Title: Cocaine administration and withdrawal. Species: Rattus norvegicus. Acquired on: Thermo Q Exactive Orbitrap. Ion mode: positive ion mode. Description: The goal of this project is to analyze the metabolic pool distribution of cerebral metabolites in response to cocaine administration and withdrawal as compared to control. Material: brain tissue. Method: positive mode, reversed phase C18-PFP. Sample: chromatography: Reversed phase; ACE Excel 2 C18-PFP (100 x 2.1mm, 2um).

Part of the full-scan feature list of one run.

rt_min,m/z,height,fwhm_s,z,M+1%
1.38,95.5,5.9e4,10,-,-
1.38,218.1,3.9e4,2,-,-
1.38,253.0,3.5e4,3,-,-
1.38,389.2,3.1e4,2,-,-
1.38,323.0,3.0e4,2,-,-
1.38,287.2,2.5e4,3,-,-
1.38,354.9,2.4e4,2,-,-
1.39,388.0,3.0e4,2,-,-
1.39,319.1,2.5e4,4,-,-
1.39,230.2,3.7e4,2,-,-
1.39,221.0,3.1e4,4,-,-
1.39,373.1,2.5e4,5,-,-
1.39,193.2,2.2e4,3,-,-
1.40,260.2,4.1e4,2,-,-
1.40,430.2,2.1e4,2,-,-
1.41,259.1,8.3e4,2,-,-
1.41,429.9,4.5e4,2,-,-
1.41,208.1,4.4e4,3,-,-
1.41,364.1,3.2e4,7,-,-
1.41,347.2,2.7e4,2,-,-
1.41,175.1,5.3e4,2,-,-
1.41,190.2,4.0e4,2,-,-
1.41,339.3,3.2e4,2,-,-
1.41,219.2,3.0e4,2,-,-
1.41,280.1,2.6e4,8,-,-
1.42,210.9,4.5e4,2,-,-
1.42,305.1,3.5e4,4,1,34
1.42,343.1,2.4e4,3,-,-
1.42,346.1,2.3e4,4,-,-
1.42,657.5,2.2e4,3,-,-
1.43,406.7,5.7e4,3,-,-
1.43,468.9,4.6e4,3,-,-
1.43,176.2,3.6e4,3,-,-
1.44,468.3,9.4e4,2,-,-
1.44,423.9,8.4e4,3,-,-
1.44,501.1,6.5e4,2,1,29
1.44,223.6,5.9e4,3,-,-
1.44,294.0,4.5e4,2,-,-
1.44,446.1,4.1e4,2,-,-
1.44,503.2,3.9e4,2,1,40
1.44,191.2,2.4e4,4,-,-
1.45,192.0,7.5e4,2,-,-
1.45,700.0,7.4e4,2,1,40
1.45,288.2,5.8e4,2,-,-
1.45,299.8,5.1e4,2,-,-
1.45,237.2,4.5e4,2,-,-
1.45,293.5,4.3e4,3,-,-
1.45,410.7,2.6e4,4,-,-
1.45,944.7,2.5e4,2,1,62
1.45,476.9,2.5e4,2,-,-
1.45,362.0,2.4e4,2,-,-
1.45,505.6,2.3e4,2,-,-
1.45,577.9,2.2e4,2,-,-
1.46,276.1,5.6e4,3,-,-
1.46,333.9,5.2e4,3,-,-
1.46,390.0,4.9e4,2,1,43
1.46,203.1,4.1e4,2,-,-
1.46,352.2,2.3e4,2,-,-
1.47,152.2,3.6e4,2,-,-
1.47,215.2,2.4e4,2,-,-
1.48,176.2,6.2e4,2,-,-
1.48,803.1,3.6e4,2,-,-
1.48,83.0,3.5e4,2,-,-
1.48,430.4,2.8e4,1,-,-
1.48,432.2,2.5e4,3,-,-
1.48,664.6,2.3e4,2,-,-
1.49,138.2,6.9e4,2,-,-
1.49,966.4,5.2e4,1,-,-
1.49,670.0,5.0e4,2,1,17
1.49,417.0,3.3e4,3,1,38
1.49,667.4,2.9e4,2,-,-
1.49,417.7,2.5e4,2,-,-
1.50,89.3,8.7e4,3,-,-
1.50,561.2,5.0e4,3,-,-
1.50,431.2,4.6e4,3,-,-
1.50,564.4,4.4e4,1,-,-
1.50,227.1,3.2e4,3,-,-
1.50,261.1,2.3e4,1,-,-
1.50,561.9,4.2e4,3,-,-
1.50,300.1,3.1e4,5,-,-
1.50,296.9,3.0e4,3,-,-
1.51,86.3,9.6e4,3,-,-
1.51,303.0,2.4e4,2,1,31
1.51,724.7,2.2e4,3,-,-
1.52,375.2,6.6e4,2,-,-
1.52,510.0,9.7e4,2,1,33
1.52,257.2,3.8e4,2,-,-
1.52,383.0,2.3e4,2,-,-
1.53,276.1,3.1e4,2,-,-
1.53,249.0,2.6e4,3,-,-
1.53,272.0,2.4e4,2,-,-
1.54,146.1,6.1e4,2,-,-
1.54,110.2,3.3e4,12,-,-
1.54,372.1,2.5e4,2,-,-
1.54,281.2,3.1e4,3,-,-
1.54,317.0,2.7e4,3,-,-
1.54,316.2,2.6e4,4,-,-
1.55,467.8,6.1e4,3,1,34
1.55,140.2,5.5e4,2,-,-
1.55,318.1,4.3e4,2,-,-
1.55,467.1,3.1e4,3,-,-
1.56,284.0,6.5e4,2,-,-
1.56,252.3,2.6e4,3,-,-
1.56,334.9,2.2e4,4,-,-
1.56,271.1,5.8e4,2,-,-
1.56,237.2,4.6e4,2,-,-
1.57,239.1,4.5e4,2,-,-
1.57,543.8,2.4e4,2,-,-
1.58,243.3,5.8e4,2,-,-
1.58,189.1,4.1e4,2,-,-
1.58,190.2,4.0e4,4,-,-
1.58,485.4,3.1e4,2,-,-
1.58,157.2,3.0e4,6,-,-
1.58,555.8,2.2e4,2,-,-
1.58,488.9,7.3e4,2,1,42
1.58,226.1,5.9e4,2,-,-
1.59,456.0,5.1e4,5,1,31
1.59,194.2,4.8e4,5,-,-
1.59,162.1,3.8e4,18,-,-
1.60,472.2,3.6e4,3,1,35
1.60,221.1,3.1e4,3,-,-
1.60,335.0,2.4e4,2,-,-
1.61,393.1,7.9e4,2,1,31
1.61,455.2,4.4e4,2,-,-
1.61,347.2,2.5e4,11,-,-
1.61,327.2,2.3e4,2,-,-
1.62,153.1,4.9e4,18,-,-
1.62,389.2,3.2e4,2,1,32
1.62,259.1,3.1e4,3,-,-
1.62,228.0,2.7e4,3,-,-
1.62,339.2,4.1e4,2,1,32
1.62,253.1,3.8e4,3,-,-
1.63,264.1,4.9e4,4,-,-
1.64,168.2,7.9e4,3,-,-
1.64,257.1,3.2e4,3,-,-
1.64,215.0,2.8e4,5,-,-
1.65,213.0,3.4e4,18,-,-
1.65,302.2,4.4e4,2,-,-
1.65,182.1,3.9e4,11,-,-
1.65,298.1,3.2e4,2,-,-
1.66,315.2,2.8e4,2,-,-
1.67,179.2,7.8e4,2,-,-
1.67,412.0,3.5e4,2,-,-
1.67,293.1,3.9e4,3,-,-
1.67,319.3,2.6e4,5,-,-
1.68,339.2,3.7e4,2,-,-
1.69,100.2,6.1e4,3,-,-
1.69,348.2,5.9e4,6,1,28
1.69,217.1,5.1e4,21,-,-
1.69,383.2,2.4e4,3,-,-
1.69,404.2,2.1e4,3,-,-
1.70,366.1,6.4e4,2,1,30
1.70,346.1,6.0e4,12,-,-
1.70,413.2,4.6e4,2,1,40
1.70,165.0,2.5e4,19,-,-
1.70,536.0,2.4e4,3,-,-
1.71,150.1,7.7e4,3,-,-
1.72,269.0,6.0e4,2,-,-
1.72,574.3,5.2e4,2,-,-
1.72,411.2,4.1e4,3,1,40
1.72,416.7,3.9e4,1,-,-
1.72,485.4,3.5e4,2,1,45
1.72,244.0,2.6e4,3,-,-
1.73,223.1,5.4e4,3,-,-
1.73,224.1,3.6e4,18,-,-
1.73,80.3,2.8e4,19,-,-
1.73,148.1,2.5e4,19,-,-
1.74,364.1,2.8e4,9,-,-
1.75,301.0,6.4e4,2,-,-
1.75,216.2,4.8e4,3,-,-
1.75,283.0,4.8e4,2,1,29
1.75,265.8,3.8e4,3,-,-
1.75,247.1,2.9e4,3,-,-
1.76,201.1,6.3e4,2,-,-
1.76,202.0,4.9e4,18,-,-
1.76,204.1,4.7e4,6,-,-
1.76,228.2,4.2e4,2,-,-
1.76,226.2,2.9e4,2,-,-
1.77,250.2,5.9e4,3,-,-
1.77,184.1,4.6e4,3,-,-
1.77,455.2,2.6e4,2,1,40
1.77,357.9,2.6e4,3,-,-
1.77,243.0,2.6e4,2,-,-
1.78,177.0,3.5e4,3,-,-
1.78,290.2,2.4e4,2,-,-
1.78,178.1,2.2e4,4,-,-
1.79,333.2,3.6e4,2,-,-
1.79,203.1,2.6e4,7,-,-
1.79,334.2,2.1e4,2,-,-
1.81,185.2,5.5e4,18,-,-
1.81,257.1,5.8e4,2,-,-
1.81,384.8,3.9e4,2,-,-
1.81,161.1,3.0e4,10,-,-
1.81,264.1,2.5e4,2,-,-
1.82,522.1,2.3e4,3,-,-
1.83,586.7,8.1e4,1,1,34
1.83,318.0,4.3e4,3,-,-
1.83,324.2,3.3e4,2,-,-
1.83,231.2,2.4e4,2,-,-
1.83,533.6,2.3e4,2,-,-
